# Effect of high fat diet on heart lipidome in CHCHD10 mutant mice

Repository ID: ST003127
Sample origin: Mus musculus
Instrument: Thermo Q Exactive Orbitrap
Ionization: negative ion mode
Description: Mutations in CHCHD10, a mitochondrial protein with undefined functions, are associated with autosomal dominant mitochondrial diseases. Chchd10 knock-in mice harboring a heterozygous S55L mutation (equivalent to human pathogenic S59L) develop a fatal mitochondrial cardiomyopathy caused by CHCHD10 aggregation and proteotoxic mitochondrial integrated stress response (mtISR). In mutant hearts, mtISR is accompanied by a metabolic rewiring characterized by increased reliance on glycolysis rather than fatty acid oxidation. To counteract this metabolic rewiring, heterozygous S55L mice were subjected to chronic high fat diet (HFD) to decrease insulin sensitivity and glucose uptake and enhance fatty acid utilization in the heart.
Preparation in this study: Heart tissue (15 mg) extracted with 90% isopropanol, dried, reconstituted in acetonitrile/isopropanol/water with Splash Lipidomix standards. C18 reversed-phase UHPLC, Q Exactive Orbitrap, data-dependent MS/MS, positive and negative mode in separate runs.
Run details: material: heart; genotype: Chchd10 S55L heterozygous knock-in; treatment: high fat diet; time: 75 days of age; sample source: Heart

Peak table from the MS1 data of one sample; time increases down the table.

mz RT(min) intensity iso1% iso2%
774.5435 22.85 6.7e4 - -
1016.8048 22.85 6.1e4 - -
737.4938 22.87 4.5e5 82 -
215.0098 22.87 2.3e5 - -
1481.9817 22.87 1.3e5 72 -
369.2522 22.87 8.8e4 - -
369.0010 22.87 8.3e4 - -
1449.5688 22.87 7.7e4 - -
365.7268 22.87 5.9e4 - -
695.9955 22.88 1.9e5 - -
801.8065 22.88 1.7e5 78 31
832.6057 22.88 1.5e5 - -
743.5416 22.88 7.9e4 63 -
917.8901 22.88 7.5e4 37 -
779.5803 22.88 6.1e4 - -
1527.0101 22.90 4.7e5 - -
697.6540 22.90 3.7e5 21 -
473.2821 22.90 2.2e5 - -
740.6771 22.90 1.4e5 42 -
294.1788 22.90 9.9e4 - -
459.3263 22.90 9.5e4 36 -
367.2634 22.90 5.2e4 - -
750.4995 22.90 4.8e4 - -
886.5527 22.90 4.6e4 - -
1437.9776 22.92 4.1e5 79 -
833.4721 22.92 2.5e5 - -
690.0054 22.92 2.2e5 - -
859.4891 22.92 7.9e4 - -
725.6417 22.92 6.8e4 - -
1548.8925 22.92 5.6e4 - -
582.5290 22.92 5.3e4 - -
822.5669 22.92 4.3e4 - -
1466.9936 22.94 2.0e5 28 -
1431.9718 22.94 1.5e5 89 -
453.2871 22.94 1.1e5 - -
666.6389 22.94 9.6e4 46 -
1411.9618 22.94 9.5e4 106 -
713.6404 22.94 6.5e4 55 -
815.8227 22.94 5.6e4 - -
901.8946 22.94 5.1e4 - -
1528.0190 22.96 3.0e5 64 -
696.9911 22.96 8.9e4 - -
1534.9499 22.96 5.4e4 - -
1396.9338 22.96 4.5e4 - -
505.3319 22.96 4.5e4 - -
227.0029 22.96 4.4e4 - -
1407.9702 22.98 4.9e5 94 -
1490.0191 22.98 7.3e4 108 -
1166.9915 22.98 6.1e4 - -
242.1758 22.98 5.1e4 - -
1457.9833 23.00 2.9e5 72 -
1433.9856 23.00 2.9e5 83 -
1373.9496 23.00 1.3e5 79 -
363.0019 23.00 1.1e5 - -
804.5758 23.00 5.5e4 - -
1121.2189 23.00 5.3e4 118 -
807.6715 23.00 5.0e4 - -
725.9955 23.02 2.2e5 27 -
1452.8071 23.02 2.0e5 - -
1198.8761 23.02 1.7e5 87 36
834.4768 23.02 1.3e5 - -
1452.8448 23.02 1.3e5 196 -
1566.9640 23.02 1.0e5 44 -
1454.1929 23.02 9.7e4 - -
380.2722 23.02 9.2e4 - -
363.2531 23.02 8.3e4 - -
1452.7529 23.02 6.5e4 126 -
299.2587 23.02 6.2e4 - -
1550.9075 23.02 5.5e4 95 -
873.8640 23.02 4.6e4 76 -
726.4978 23.04 8.9e4 66 -
1365.9759 23.06 5.7e5 - -
739.0029 23.06 1.5e5 - -
1224.8911 23.06 1.0e5 90 -
1478.8161 23.06 9.6e4 - -
885.5498 23.06 8.9e4 - -
1479.1675 23.06 8.9e4 - -
1541.9676 23.06 4.7e4 - -
739.5063 23.06 4.7e4 - -
1367.9797 23.06 4.4e4 - -
1479.2049 23.08 1.0e5 45 -
1530.0357 23.08 9.1e4 74 -
1537.9669 23.08 4.9e4 - -
1483.9981 23.10 4.3e5 87 -
794.6217 23.10 2.8e5 61 21
722.6664 23.10 1.7e5 55 -
1413.9837 23.10 1.2e5 70 -
1242.9034 23.10 5.9e4 84 54
497.1676 23.10 5.6e4 - -
1490.9442 23.10 5.6e4 81 -
1510.0131 23.10 5.6e4 - -
754.6929 23.10 5.3e4 - -
1515.9559 23.10 4.9e4 70 59
630.9425 23.10 4.4e4 - -
1439.9972 23.12 2.5e5 84 -
959.9376 23.12 4.3e4 - -
1492.0280 23.14 1.7e5 87 48
680.6554 23.14 1.1e5 47 -
451.2923 23.14 4.6e4 - -
1100.8268 23.16 6.9e4 75 -
